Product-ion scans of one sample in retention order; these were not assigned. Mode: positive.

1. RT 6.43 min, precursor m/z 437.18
M/Z | Abundance
107.0855 | 48
109.0649 | 51
149.0959 | 49
157.1015 | 57
215.1076 | 48
229.1228 | 57
239.1078 | 59
241.1228 | 52
243.1016 | 56
253.1235 | 62
257.1172 | 55
267.1375 | 55
271.1332 | 59
281.1173 | 56
299.1272 | 70
313.1432 | 90
317.1386 | 55
327.1288 | 57
327.1552 | 55
331.1551 | 65
341.1389 | 100
359.1492 | 80
373.1631 | 75
377.1648 | 54
387.1428 | 60
401.1512 | 49
405.1578 | 79
419.1659 | 61

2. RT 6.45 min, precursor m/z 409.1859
M/Z | Abundance
173.0965 | 33
211.1118 | 33
225.1279 | 42
229.0871 | 32
229.1223 | 39
239.1438 | 33
243.1012 | 40
253.1237 | 32
257.1176 | 36
267.1377 | 41
271.1334 | 60
285.1122 | 47
285.1483 | 52
299.1278 | 38
299.1646 | 33
303.1222 | 38
313.1433 | 56
317.1383 | 44
327.1594 | 36
331.1216 | 36
331.1539 | 50
345.1338 | 33
345.1704 | 53
359.1494 | 46
373.1650 | 46
377.1175 | 48
391.1775 | 60
409.1874 | 100

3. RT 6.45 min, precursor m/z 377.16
M/Z | Abundance
119.0854 | 10
157.1017 | 10
169.1006 | 11
171.1173 | 10
199.1118 | 11
201.0910 | 11
211.1123 | 14
225.1275 | 11
239.1075 | 11
243.1382 | 11
253.1227 | 14
257.1177 | 13
257.1538 | 11
267.1374 | 10
271.1328 | 18
281.1173 | 11
285.1481 | 14
299.1277 | 18
299.1639 | 13
313.1431 | 18
313.1795 | 12
317.1390 | 14
331.1540 | 19
341.1717 | 10
345.1354 | 15
359.1490 | 26
359.1871 | 16
377.1586 | 100

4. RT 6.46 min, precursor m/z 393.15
M/Z | Abundance
131.1182 | 13
157.1014 | 12
159.0809 | 11
171.1167 | 10
199.1117 | 11
227.1069 | 17
241.1228 | 16
255.1021 | 13
255.1382 | 14
269.1176 | 16
269.1525 | 13
283.1326 | 12
287.1280 | 14
287.1639 | 10
297.1118 | 11
297.1484 | 12
301.1435 | 14
315.1225 | 18
315.1584 | 12
329.1388 | 14
329.1752 | 18
333.1335 | 14
347.1495 | 13
357.1708 | 16
361.1250 | 16
375.1370 | 16
375.1857 | 20
393.1531 | 100

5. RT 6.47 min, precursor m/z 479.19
M/Z | Abundance
81.0702 | 10
93.0701 | 10
95.0492 | 10
95.0858 | 11
107.0859 | 13
109.0651 | 11
119.0857 | 10
121.0651 | 12
123.0806 | 11
133.1015 | 11
135.0806 | 12
147.0805 | 11
159.1173 | 10
171.1169 | 10
175.0757 | 10
187.1120 | 10
199.1126 | 11
211.1124 | 10
239.1073 | 12
295.1325 | 11
323.1649 | 10
337.1433 | 11
341.1389 | 11
383.1497 | 12
401.1586 | 15
447.1638 | 17
447.3484 | 16
479.1914 | 100

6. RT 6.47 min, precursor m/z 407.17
M/Z | Abundance
145.1012 | 10
157.1013 | 11
173.0963 | 12
199.1120 | 12
227.1067 | 15
241.1232 | 18
255.1386 | 12
269.1179 | 16
269.1529 | 10
283.1326 | 18
297.1122 | 11
297.1479 | 12
301.1435 | 15
311.1276 | 15
311.1640 | 11
315.1228 | 10
315.1589 | 13
329.1387 | 16
329.1754 | 12
343.1546 | 18
343.1917 | 10
361.1647 | 13
371.1473 | 10
371.1873 | 12
375.1445 | 19
389.1562 | 26
389.2067 | 14
407.1691 | 100

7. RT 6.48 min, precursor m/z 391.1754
M/Z | Abundance
149.0236 | 100
167.0340 | 12
173.0967 | 10
183.1174 | 11
211.1118 | 11
225.1274 | 12
239.1076 | 11
239.1451 | 10
241.1223 | 10
243.1386 | 11
253.1228 | 12
267.1377 | 11
271.1330 | 12
281.1533 | 10
285.1485 | 14
295.1325 | 11
299.1276 | 13
299.1641 | 11
309.1478 | 10
313.1427 | 17
327.1595 | 17
331.1559 | 12
341.1392 | 10
345.1699 | 16
355.1544 | 11
359.1513 | 11
373.1652 | 23
391.1751 | 81

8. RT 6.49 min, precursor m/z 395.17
M/Z | Abundance
187.1121 | 18
197.0965 | 18
201.0913 | 19
211.1127 | 20
215.1078 | 24
225.1280 | 20
229.1224 | 31
239.1075 | 19
243.1013 | 23
243.1378 | 23
253.1233 | 21
257.1169 | 26
271.1333 | 38
285.1122 | 22
285.1487 | 21
289.1436 | 26
299.1277 | 36
303.1234 | 21
313.1434 | 20
317.1384 | 47
331.1545 | 35
335.1500 | 19
345.1346 | 24
349.1656 | 24
359.1484 | 28
363.1439 | 27
377.1581 | 41
395.1693 | 100

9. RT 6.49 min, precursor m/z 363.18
M/Z | Abundance
157.1015 | 19
171.1170 | 20
183.1169 | 18
197.1323 | 15
199.1121 | 16
211.1124 | 17
215.1072 | 19
229.1218 | 20
239.1076 | 17
239.1436 | 17
243.1019 | 15
243.1380 | 16
257.1176 | 23
257.1533 | 19
271.1335 | 20
271.1645 | 18
285.1127 | 20
285.1486 | 28
299.1286 | 15
299.1640 | 33
303.1234 | 17
303.1596 | 21
317.1386 | 19
317.1755 | 26
327.1598 | 27
345.1334 | 24
345.1709 | 43
363.1852 | 100

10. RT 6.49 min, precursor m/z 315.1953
M/Z | Abundance
95.0493 | 2
107.0857 | 2
109.0648 | 2
121.1013 | 2
125.0600 | 2
135.0805 | 3
159.0809 | 2
161.0963 | 2
163.0760 | 2
171.1166 | 2
173.0963 | 3
177.0914 | 2
179.0705 | 2
185.0966 | 4
186.1040 | 6
187.1121 | 4
199.1119 | 11
203.1068 | 2
213.1273 | 2
227.1072 | 2
240.1504 | 2
241.1231 | 4
245.1172 | 4
254.1304 | 3
255.1745 | 50
269.1536 | 2
297.1844 | 17
315.1955 | 100

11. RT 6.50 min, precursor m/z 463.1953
M/Z | Abundance
83.0494 | 64
95.0492 | 63
95.0859 | 55
109.0652 | 56
133.1014 | 78
135.0806 | 59
145.1011 | 60
147.0810 | 65
161.0963 | 71
163.0759 | 58
171.0803 | 58
185.0960 | 61
241.1222 | 67
255.1382 | 64
293.1537 | 68
311.1272 | 61
325.1431 | 72
339.1600 | 65
343.1562 | 59
357.1701 | 64
367.1558 | 71
385.1678 | 61
399.1820 | 77
417.1946 | 61
427.1723 | 62
431.1750 | 75
445.1829 | 100
447.3472 | 77

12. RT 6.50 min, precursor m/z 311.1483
M/Z | Abundance
83.0494 | 16
97.0648 | 12
109.0646 | 8
125.0598 | 9
131.0858 | 8
137.0599 | 8
145.1014 | 9
149.0965 | 8
159.1173 | 14
163.0755 | 8
169.1013 | 8
173.0962 | 16
177.0913 | 16
177.1273 | 8
187.1120 | 26
191.1068 | 21
205.0864 | 24
205.1226 | 53
215.1070 | 24
219.1014 | 13
233.1174 | 89
247.1331 | 15
251.1275 | 21
261.1120 | 15
265.1434 | 100
279.1225 | 13
293.1383 | 14
311.1481 | 42

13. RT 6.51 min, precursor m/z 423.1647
M/Z | Abundance
109.0648 | 10
173.0964 | 10
177.0910 | 10
211.1123 | 11
215.1070 | 12
229.1223 | 14
239.1076 | 10
253.1220 | 12
257.1176 | 11
271.1321 | 12
285.1113 | 13
285.1472 | 10
299.1264 | 12
303.1210 | 10
313.1054 | 10
313.1426 | 10
327.1214 | 10
327.1581 | 14
331.1534 | 10
345.1328 | 16
359.1474 | 11
359.1893 | 10
363.1429 | 11
387.1841 | 15
391.1353 | 12
405.1518 | 13
405.1902 | 16
423.1613 | 100

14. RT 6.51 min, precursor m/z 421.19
M/Z | Abundance
107.0855 | 18
119.0855 | 18
173.0959 | 16
195.1179 | 15
227.1072 | 15
241.1232 | 17
255.1382 | 15
269.1192 | 18
269.1514 | 15
283.1328 | 24
297.1479 | 32
301.1434 | 17
311.1281 | 15
311.1643 | 16
315.1588 | 21
325.1439 | 26
329.1379 | 15
329.1751 | 17
343.1550 | 35
357.1708 | 32
361.1677 | 17
371.1504 | 21
375.1831 | 26
385.1634 | 22
389.1240 | 17
389.1681 | 21
403.1766 | 32
421.1890 | 100

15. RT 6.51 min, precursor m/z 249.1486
M/Z | Abundance
105.0702 | 3
107.0855 | 3
109.0285 | 36
119.0855 | 5
121.0650 | 3
121.1010 | 3
133.1012 | 4
137.0596 | 4
143.0861 | 4
145.1013 | 5
147.0804 | 6
147.1172 | 3
149.0964 | 3
151.0759 | 5
161.0963 | 8
165.0915 | 4
171.1171 | 4
175.0754 | 9
175.1116 | 4
189.0911 | 10
189.1274 | 6
203.1074 | 5
203.1436 | 6
213.1282 | 3
217.1221 | 3
231.1025 | 4
231.1379 | 13
249.1484 | 100

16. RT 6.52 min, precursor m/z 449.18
M/Z | Abundance
83.0494 | 8
93.0700 | 10
95.0492 | 9
133.1012 | 9
157.1017 | 8
211.1119 | 9
213.1275 | 8
255.1384 | 8
283.1331 | 8
297.1485 | 8
307.1316 | 8
325.1439 | 11
325.1808 | 10
339.1605 | 8
343.1545 | 9
353.1386 | 10
357.1712 | 9
367.1544 | 8
371.1467 | 13
385.1653 | 10
389.1612 | 9
399.1441 | 9
413.1586 | 8
417.1580 | 11
431.1631 | 12
431.2121 | 9
447.3468 | 9
449.1853 | 100

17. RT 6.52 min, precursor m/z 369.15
M/Z | Abundance
119.0858 | 57
145.1012 | 55
157.1016 | 52
159.1171 | 50
185.0960 | 50
187.1115 | 56
189.0913 | 64
203.1068 | 71
213.0917 | 50
217.0868 | 61
217.1235 | 57
231.1023 | 96
245.1178 | 89
259.0960 | 70
263.1270 | 54
273.1132 | 85
273.1446 | 57
291.1228 | 100
291.1591 | 47
305.1379 | 51
305.1747 | 49
309.1340 | 50
319.1180 | 71
319.1531 | 46
337.1248 | 51
351.1402 | 65
351.1844 | 54
369.1547 | 100

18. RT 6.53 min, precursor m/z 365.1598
M/Z | Abundance
119.0854 | 17
145.1015 | 19
157.1014 | 23
161.0961 | 17
171.1170 | 21
199.1119 | 25
213.0920 | 17
213.1277 | 23
217.1230 | 17
227.1073 | 23
241.1227 | 25
255.1382 | 17
259.1328 | 30
269.1177 | 20
273.1489 | 20
287.1281 | 34
287.1641 | 17
301.1436 | 34
301.1795 | 21
305.1388 | 19
315.1221 | 19
319.1543 | 29
329.1384 | 22
329.1756 | 23
333.1349 | 18
347.1495 | 42
347.1864 | 28
365.1588 | 100

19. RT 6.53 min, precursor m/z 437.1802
M/Z | Abundance
133.1013 | 11
173.0961 | 13
175.1448 | 12
189.0900 | 12
211.1121 | 14
225.1291 | 12
227.1072 | 11
239.1076 | 13
253.1228 | 17
267.1397 | 13
271.1325 | 15
281.1168 | 11
285.1482 | 13
299.1274 | 15
313.1431 | 18
317.1385 | 11
327.1595 | 11
341.1385 | 19
345.1340 | 14
359.1492 | 20
373.1661 | 13
377.1617 | 15
387.1421 | 14
391.1764 | 16
401.1531 | 12
405.1566 | 20
419.1673 | 26
437.1864 | 100

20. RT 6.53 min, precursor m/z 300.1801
M/Z | Abundance
95.0857 | 3
97.0649 | 5
107.0856 | 8
111.0806 | 4
113.0598 | 9
113.0962 | 10
123.0805 | 4
125.0961 | 6
129.0548 | 3
137.0961 | 3
139.0390 | 4
153.0913 | 4
155.1068 | 37
163.1117 | 3
165.0911 | 3
177.1275 | 3
179.1070 | 3
181.0861 | 21
181.1222 | 11
189.0910 | 3
195.1382 | 3
205.1224 | 6
207.1017 | 8
223.1331 | 35
225.1124 | 24
247.1330 | 6
265.1433 | 34
283.1538 | 100

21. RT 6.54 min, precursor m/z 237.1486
M/Z | Abundance
83.0493 | 2
85.0285 | 2
93.0700 | 3
99.0441 | 3
107.0856 | 2
109.0649 | 4
119.0856 | 2
121.0648 | 5
121.1012 | 2
131.0856 | 4
133.1013 | 2
135.0805 | 4
137.0599 | 5
139.0754 | 3
144.0935 | 2
151.0755 | 3
153.0910 | 2
159.1171 | 24
161.0962 | 2
163.0755 | 8
173.1328 | 3
177.0915 | 2
177.1275 | 7
181.0861 | 14
191.1432 | 2
201.1275 | 2
219.1382 | 9
237.1487 | 100

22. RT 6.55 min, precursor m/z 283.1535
M/Z | Abundance
107.0856 | 51
111.0807 | 19
113.0598 | 48
119.0857 | 19
121.1012 | 17
123.0804 | 22
125.0962 | 35
129.0547 | 18
135.0808 | 18
135.1169 | 19
139.0391 | 18
153.0913 | 19
159.1171 | 17
163.1118 | 24
165.0912 | 18
177.0916 | 17
177.1276 | 23
181.0861 | 100
181.1223 | 43
205.1224 | 40
207.1018 | 26
209.0813 | 17
219.1376 | 18
223.1331 | 85
225.1121 | 44
247.1329 | 25
265.1429 | 64
283.1537 | 33

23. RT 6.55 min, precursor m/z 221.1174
M/Z | Abundance
83.0493 | 14
85.0286 | 39
133.1013 | 3
137.0600 | 3
137.0962 | 24
146.0728 | 3
161.0963 | 100
163.0755 | 15
165.0548 | 57
175.1120 | 2
203.1068 | 52
221.1172 | 20

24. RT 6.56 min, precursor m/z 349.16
M/Z | Abundance
157.1013 | 19
169.1014 | 14
171.1166 | 16
183.1171 | 17
185.1327 | 15
187.1123 | 16
197.1335 | 14
201.0909 | 14
201.1278 | 14
211.1122 | 17
215.1072 | 21
225.1277 | 15
229.1224 | 21
239.1441 | 15
243.1378 | 32
253.1218 | 14
257.1530 | 24
267.1385 | 15
271.1335 | 23
285.1486 | 40
289.1433 | 20
303.1590 | 34
313.1431 | 22
317.0979 | 22
317.1410 | 16
331.1541 | 42
331.1915 | 19
349.1649 | 100

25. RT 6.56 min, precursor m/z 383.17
M/Z | Abundance
109.0651 | 49
119.0856 | 48
159.0803 | 50
161.0967 | 58
171.1171 | 55
173.0964 | 48
175.0755 | 48
189.0914 | 57
199.1121 | 56
203.1069 | 50
217.0870 | 58
217.1223 | 68
227.1074 | 69
231.1021 | 61
241.1224 | 53
245.1176 | 87
259.1331 | 84
273.1122 | 68
277.1449 | 50
287.1274 | 97
291.1229 | 55
305.1379 | 83
319.1544 | 70
333.1332 | 76
347.1482 | 63
351.1444 | 61
365.1588 | 76
383.1747 | 100

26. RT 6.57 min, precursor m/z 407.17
M/Z | Abundance
107.0857 | 10
119.0857 | 10
145.1013 | 10
199.1114 | 10
215.1078 | 10
241.1223 | 14
255.1378 | 13
269.1186 | 14
269.1519 | 10
283.1328 | 19
287.1279 | 11
297.1120 | 11
301.1433 | 15
311.1274 | 12
315.1591 | 12
329.1390 | 21
343.1543 | 20
343.1920 | 10
347.1505 | 12
357.1319 | 11
361.1655 | 17
371.1471 | 12
371.1895 | 12
375.1446 | 18
389.1559 | 24
389.1983 | 12
389.2782 | 13
407.1689 | 100

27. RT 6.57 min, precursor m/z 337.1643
M/Z | Abundance
145.1013 | 28
157.1011 | 28
159.1172 | 28
161.0961 | 26
171.1170 | 26
173.0962 | 30
175.1121 | 36
185.0962 | 29
185.1330 | 28
187.1118 | 26
189.0911 | 27
203.1064 | 38
213.1274 | 30
217.1228 | 33
227.1073 | 26
231.1019 | 42
231.1380 | 35
241.1228 | 27
245.1172 | 31
245.1536 | 34
259.1330 | 35
273.1486 | 45
277.1075 | 42
277.1439 | 29
291.1591 | 41
301.1433 | 35
319.1545 | 62
337.1638 | 100

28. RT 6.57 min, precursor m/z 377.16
M/Z | Abundance
109.0649 | 11
157.1013 | 13
171.1171 | 11
173.0959 | 10
183.1168 | 13
197.0958 | 11
197.1332 | 10
199.1123 | 11
211.1125 | 13
225.1278 | 14
229.1220 | 11
239.1076 | 11
243.1385 | 11
253.1231 | 14
257.1167 | 15
271.1332 | 23
285.1130 | 12
285.1486 | 17
299.1280 | 19
299.1639 | 11
313.1434 | 18
313.1799 | 15
317.1391 | 19
331.1542 | 24
331.1904 | 11
359.1491 | 30
359.1865 | 21
377.1583 | 100

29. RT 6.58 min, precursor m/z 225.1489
M/Z | Abundance
85.0285 | 4
95.0856 | 3
105.0700 | 4
107.0856 | 4
109.1013 | 2
119.0858 | 4
121.1013 | 100
123.0807 | 4
123.1170 | 6
147.0806 | 4
149.0964 | 7
151.0756 | 3
161.1328 | 11
165.0914 | 4
167.1068 | 2
179.1433 | 9
181.1224 | 2
193.0861 | 3
207.1383 | 36
225.1486 | 18

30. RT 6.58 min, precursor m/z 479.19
M/Z | Abundance
93.0700 | 11
95.0492 | 10
107.0858 | 13
109.0652 | 12
121.0648 | 11
123.0805 | 11
131.0857 | 10
133.1012 | 14
135.0807 | 11
143.0860 | 10
145.1017 | 10
173.0963 | 10
203.1065 | 11
253.1238 | 15
295.1317 | 11
313.1441 | 10
355.1541 | 13
369.1342 | 10
383.1487 | 10
383.1878 | 10
401.1607 | 13
419.1693 | 10
429.1551 | 10
443.1689 | 11
447.1641 | 14
447.3426 | 11
461.1736 | 16
479.1934 | 100

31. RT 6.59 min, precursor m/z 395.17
M/Z | Abundance
173.0966 | 20
187.1117 | 22
201.0912 | 16
211.1127 | 17
215.1075 | 18
229.1221 | 29
239.1079 | 18
243.1015 | 20
243.1379 | 22
253.1231 | 17
257.1170 | 24
271.0969 | 17
271.1331 | 31
275.1281 | 18
285.1122 | 24
285.1483 | 23
289.1438 | 20
299.1277 | 25
313.1428 | 16
317.1389 | 38
331.1545 | 27
335.1495 | 21
345.1342 | 24
349.1657 | 22
359.1473 | 21
363.1450 | 27
377.1567 | 33
395.1689 | 100

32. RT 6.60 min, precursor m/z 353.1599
M/Z | Abundance
107.0856 | 24
133.1017 | 25
145.1015 | 24
159.1170 | 28
173.0963 | 29
187.1120 | 37
201.0918 | 27
201.1276 | 24
215.1069 | 44
219.1019 | 23
229.1225 | 42
233.1176 | 28
243.1003 | 26
243.1384 | 24
247.1332 | 45
257.1171 | 35
261.1126 | 30
271.1331 | 25
275.1281 | 50
289.1432 | 36
293.1390 | 28
303.1225 | 29
307.1543 | 37
317.1385 | 25
321.1334 | 37
335.1497 | 49
335.1862 | 26
353.1590 | 100

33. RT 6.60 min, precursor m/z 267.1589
M/Z | Abundance
93.0700 | 29
95.0856 | 12
99.0805 | 14
105.0701 | 11
107.0857 | 11
109.0649 | 15
109.1013 | 48
111.0442 | 100
119.0858 | 14
121.1012 | 21
133.1014 | 11
135.1169 | 13
145.1014 | 26
147.0806 | 10
147.1170 | 11
161.1327 | 18
163.1120 | 18
165.0549 | 13
173.0963 | 48
181.1224 | 25
189.0914 | 9
189.1274 | 31
191.1068 | 39
207.1015 | 12
207.1381 | 36
209.1175 | 93
249.1486 | 22
267.1583 | 14

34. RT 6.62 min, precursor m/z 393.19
M/Z | Abundance
173.0966 | 42
187.1118 | 47
213.1271 | 45
223.1132 | 44
227.1073 | 57
241.1227 | 68
255.1024 | 46
255.1373 | 52
269.1172 | 45
269.1538 | 52
273.1129 | 46
283.1317 | 53
283.1676 | 45
287.1267 | 45
297.1469 | 63
301.1422 | 56
311.1624 | 46
315.1211 | 62
315.1577 | 78
329.1370 | 66
329.1738 | 72
333.1322 | 49
347.1839 | 42
357.1686 | 70
361.1258 | 51
375.1365 | 58
375.1831 | 100
393.1881 | 77

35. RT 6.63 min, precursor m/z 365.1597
M/Z | Abundance
157.1014 | 21
171.1169 | 21
173.0961 | 17
199.1119 | 20
203.1065 | 17
217.1222 | 18
227.1070 | 22
231.1381 | 18
241.1225 | 26
245.1166 | 21
255.1393 | 17
259.1328 | 25
269.1174 | 20
273.1130 | 19
273.1487 | 24
287.1276 | 32
287.1639 | 20
301.1432 | 27
301.1796 | 22
305.1384 | 28
315.1220 | 17
319.1545 | 29
329.1383 | 22
329.1752 | 19
333.1348 | 21
347.1494 | 36
347.1865 | 32
365.1589 | 100

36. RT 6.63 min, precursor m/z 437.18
M/Z | Abundance
93.0700 | 15
145.1015 | 13
157.1012 | 12
173.0966 | 14
201.0910 | 13
211.1119 | 14
229.1221 | 13
239.1074 | 14
253.1224 | 13
257.1177 | 13
267.1400 | 13
271.1328 | 16
281.1169 | 20
285.1117 | 14
295.1315 | 13
299.1273 | 17
313.1430 | 26
317.1386 | 12
327.1268 | 16
327.1555 | 17
341.1390 | 16
359.1499 | 32
373.1657 | 17
377.1608 | 14
391.1777 | 15
405.1538 | 24
419.1663 | 20
437.1859 | 100

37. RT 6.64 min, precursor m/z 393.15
M/Z | Abundance
157.1016 | 12
199.1117 | 10
213.0908 | 10
227.1068 | 17
229.1217 | 10
241.1225 | 14
243.1381 | 10
255.1387 | 10
269.1190 | 12
269.1529 | 16
273.1112 | 10
283.1318 | 11
287.1266 | 11
287.1630 | 11
297.1470 | 13
301.1418 | 13
315.1213 | 17
315.1581 | 14
329.1365 | 12
329.1737 | 17
333.1688 | 10
347.1474 | 12
347.1850 | 16
357.1685 | 14
361.1247 | 12
375.1412 | 14
375.1793 | 28
393.1507 | 100

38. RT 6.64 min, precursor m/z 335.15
M/Z | Abundance
145.1011 | 18
157.1018 | 19
159.1171 | 19
171.1167 | 21
173.0961 | 18
173.1326 | 22
185.1326 | 20
187.1116 | 23
201.0917 | 16
201.1277 | 19
211.1119 | 18
215.1070 | 28
229.1225 | 34
243.1015 | 18
243.1381 | 32
257.1173 | 26
257.1537 | 17
271.1328 | 30
271.1692 | 29
275.1282 | 27
289.1434 | 40
289.1794 | 24
299.1275 | 18
299.1638 | 21
303.1256 | 16
317.1384 | 40
317.1750 | 38
335.1476 | 100

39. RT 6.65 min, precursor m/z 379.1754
M/Z | Abundance
145.1010 | 20
171.1167 | 20
173.0962 | 19
185.0965 | 18
213.1276 | 23
227.1070 | 19
227.1431 | 16
241.1227 | 28
255.1381 | 30
259.0973 | 16
259.1329 | 21
269.1525 | 20
273.1124 | 18
273.1486 | 33
283.1328 | 28
287.1284 | 22
287.1638 | 22
297.1474 | 20
301.1434 | 40
315.1588 | 34
319.1548 | 20
329.1390 | 18
333.1700 | 24
343.1546 | 27
347.1114 | 17
347.1504 | 19
361.1655 | 55
379.1757 | 100

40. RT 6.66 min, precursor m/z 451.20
M/Z | Abundance
107.0857 | 52
109.0650 | 52
121.1014 | 54
173.0962 | 56
227.1076 | 59
241.1224 | 54
253.1245 | 78
257.1171 | 67
271.1336 | 53
281.1176 | 51
281.1525 | 59
285.1126 | 52
295.1320 | 53
313.1428 | 73
327.1598 | 74
341.1393 | 53
355.1536 | 59
359.1489 | 55
373.1277 | 54
373.1682 | 89
387.1849 | 70
401.1620 | 65
405.1957 | 62
415.1749 | 55
419.1328 | 65
419.1761 | 57
433.1869 | 100
447.3475 | 79

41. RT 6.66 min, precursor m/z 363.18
M/Z | Abundance
119.0856 | 21
157.1013 | 21
171.1170 | 28
183.1174 | 20
197.0966 | 18
211.1128 | 21
215.1072 | 24
229.1225 | 24
239.1061 | 19
239.1426 | 21
243.1380 | 22
257.1170 | 25
257.1542 | 31
267.1377 | 21
271.1332 | 20
271.1691 | 30
281.1530 | 21
285.1122 | 24
285.1483 | 32
299.1636 | 39
303.1226 | 22
303.1590 | 33
317.1384 | 27
317.1747 | 35
327.1588 | 31
345.1326 | 25
345.1705 | 61
363.1812 | 100

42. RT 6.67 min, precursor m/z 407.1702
M/Z | Abundance
107.0854 | 9
119.0853 | 10
157.1011 | 10
185.0966 | 10
227.1075 | 13
241.1229 | 12
255.1386 | 13
269.1177 | 13
269.1512 | 11
283.1331 | 13
287.1278 | 12
297.1483 | 12
301.1436 | 18
311.1275 | 12
315.1594 | 11
329.1388 | 23
329.1751 | 10
343.1545 | 19
347.1494 | 10
357.1341 | 12
361.1625 | 14
371.1451 | 11
371.1894 | 11
375.1425 | 17
389.1558 | 21
389.1983 | 10
389.2782 | 17
407.1691 | 100

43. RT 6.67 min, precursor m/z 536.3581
M/Z | Abundance
79.0544 | 2
95.0490 | 3
105.0702 | 4
107.0856 | 2
109.0651 | 3
111.0446 | 2
121.0650 | 3
125.0601 | 2
137.0374 | 2
147.0445 | 2
147.0798 | 2
155.0706 | 3
161.0972 | 3
163.0392 | 2
199.1129 | 3
211.1132 | 2
243.1019 | 2
251.1313 | 2
412.1458 | 3
447.3494 | 4
474.3245 | 4
486.1819 | 3
500.3366 | 4
518.3505 | 28
518.7888 | 2
536.3606 | 100

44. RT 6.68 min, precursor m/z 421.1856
M/Z | Abundance
119.0858 | 18
157.1014 | 19
211.1127 | 16
223.1139 | 16
227.1071 | 16
241.1234 | 15
269.1190 | 18
269.1509 | 17
283.1332 | 23
297.1482 | 22
301.1428 | 17
311.1279 | 19
311.1648 | 17
315.1273 | 15
315.1550 | 17
325.1436 | 21
329.1416 | 17
329.1717 | 16
339.1602 | 17
343.1548 | 29
357.1702 | 29
361.1672 | 19
371.1495 | 15
375.1835 | 17
385.1612 | 18
389.1643 | 22
403.1760 | 33
421.1890 | 100

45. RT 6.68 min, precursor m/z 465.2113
M/Z | Abundance
93.0695 | 32
95.0489 | 33
107.0851 | 28
109.0644 | 33
119.0850 | 36
121.0645 | 28
123.0798 | 28
145.1009 | 31
161.0950 | 30
185.0956 | 30
189.0903 | 30
241.1215 | 28
295.1310 | 30
299.1247 | 41
313.1404 | 29
323.1255 | 28
327.1206 | 30
327.1574 | 28
341.1366 | 36
369.1686 | 40
383.1455 | 28
387.1384 | 41
387.1794 | 29
419.1678 | 35
433.1437 | 35
447.1572 | 34
447.2816 | 100
447.3430 | 50

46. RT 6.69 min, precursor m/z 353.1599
M/Z | Abundance
107.0857 | 28
109.0648 | 23
145.1012 | 29
159.1174 | 24
173.0962 | 37
187.1119 | 41
201.0912 | 33
215.1069 | 49
219.1014 | 23
219.1370 | 23
229.1223 | 55
233.1179 | 29
243.1024 | 33
243.1381 | 26
247.1324 | 35
257.1172 | 39
261.1115 | 36
275.1276 | 52
289.1435 | 29
293.1385 | 31
303.1224 | 27
307.1537 | 35
317.1381 | 33
317.1746 | 24
321.1331 | 34
335.1483 | 44
335.1851 | 23
353.1586 | 100

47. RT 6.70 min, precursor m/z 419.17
M/Z | Abundance
93.0698 | 6
95.0853 | 6
107.0856 | 8
109.0648 | 6
119.0854 | 6
157.1014 | 8
173.0960 | 7
177.0907 | 6
211.1129 | 7
213.1274 | 6
241.1219 | 6
281.1169 | 8
295.1678 | 7
309.1475 | 6
313.1420 | 6
341.1384 | 11
355.1541 | 8
355.1909 | 7
357.1677 | 6
359.1491 | 6
369.1713 | 6
373.1605 | 8
373.2015 | 6
383.1886 | 7
387.1437 | 11
401.1537 | 12
401.2051 | 8
419.1675 | 100

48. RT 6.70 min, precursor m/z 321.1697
M/Z | Abundance
107.0855 | 14
119.0857 | 12
145.1013 | 16
157.1013 | 14
159.1168 | 17
171.1172 | 12
173.0965 | 16
173.1329 | 11
175.1119 | 13
187.1118 | 15
201.0906 | 16
201.1278 | 12
215.1073 | 15
215.1433 | 17
229.1223 | 16
243.1009 | 13
243.1380 | 18
257.1166 | 13
257.1532 | 23
261.1110 | 13
261.1482 | 21
275.1282 | 16
275.1639 | 27
285.1484 | 19
289.1083 | 13
303.1239 | 17
303.1588 | 39
321.1687 | 100

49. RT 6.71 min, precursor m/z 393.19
M/Z | Abundance
157.1012 | 31
171.1167 | 30
185.0966 | 28
203.1069 | 29
213.1277 | 29
227.1072 | 45
241.1222 | 32
255.1026 | 36
255.1374 | 36
269.1176 | 34
269.1527 | 38
283.1333 | 32
287.1275 | 37
297.1484 | 41
301.1431 | 36
315.1223 | 45
315.1592 | 48
329.1387 | 32
329.1756 | 42
333.1335 | 38
333.1711 | 30
347.1491 | 32
357.1704 | 40
361.1273 | 33
361.1661 | 33
375.1430 | 47
375.1819 | 62
393.1918 | 100

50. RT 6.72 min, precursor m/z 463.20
M/Z | Abundance
83.0494 | 11
93.0702 | 12
95.0493 | 12
95.0857 | 12
109.1013 | 12
135.0806 | 11
147.0806 | 12
157.1012 | 12
185.0962 | 11
215.1065 | 12
229.1227 | 11
307.1315 | 13
311.1638 | 12
325.1429 | 13
339.1609 | 16
353.1376 | 13
353.1759 | 14
367.1555 | 13
371.1513 | 12
385.1657 | 13
399.1806 | 12
413.1607 | 13
427.1757 | 14
431.1303 | 13
431.1736 | 15
445.1799 | 19
447.3476 | 22
463.2020 | 100

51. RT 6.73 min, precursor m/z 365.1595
M/Z | Abundance
145.1015 | 17
157.1013 | 19
159.1170 | 18
161.0963 | 17
171.1167 | 24
173.0962 | 18
199.1123 | 20
213.1274 | 20
227.1075 | 23
231.1384 | 19
241.1230 | 23
245.1158 | 22
255.1022 | 19
259.1330 | 22
273.1485 | 18
287.1276 | 39
287.1638 | 21
301.1428 | 30
301.1791 | 16
305.1375 | 23
315.1217 | 16
319.1540 | 27
329.1382 | 19
329.1751 | 23
333.1336 | 23
347.1488 | 35
347.1861 | 32
365.1578 | 100

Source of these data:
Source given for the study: environmental samples
Mass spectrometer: Q Exactive
Extract: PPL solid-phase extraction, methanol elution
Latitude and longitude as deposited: 34.85 N, 121.43 W
Method: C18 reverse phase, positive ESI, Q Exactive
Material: seawater dissolved organic matter
Study: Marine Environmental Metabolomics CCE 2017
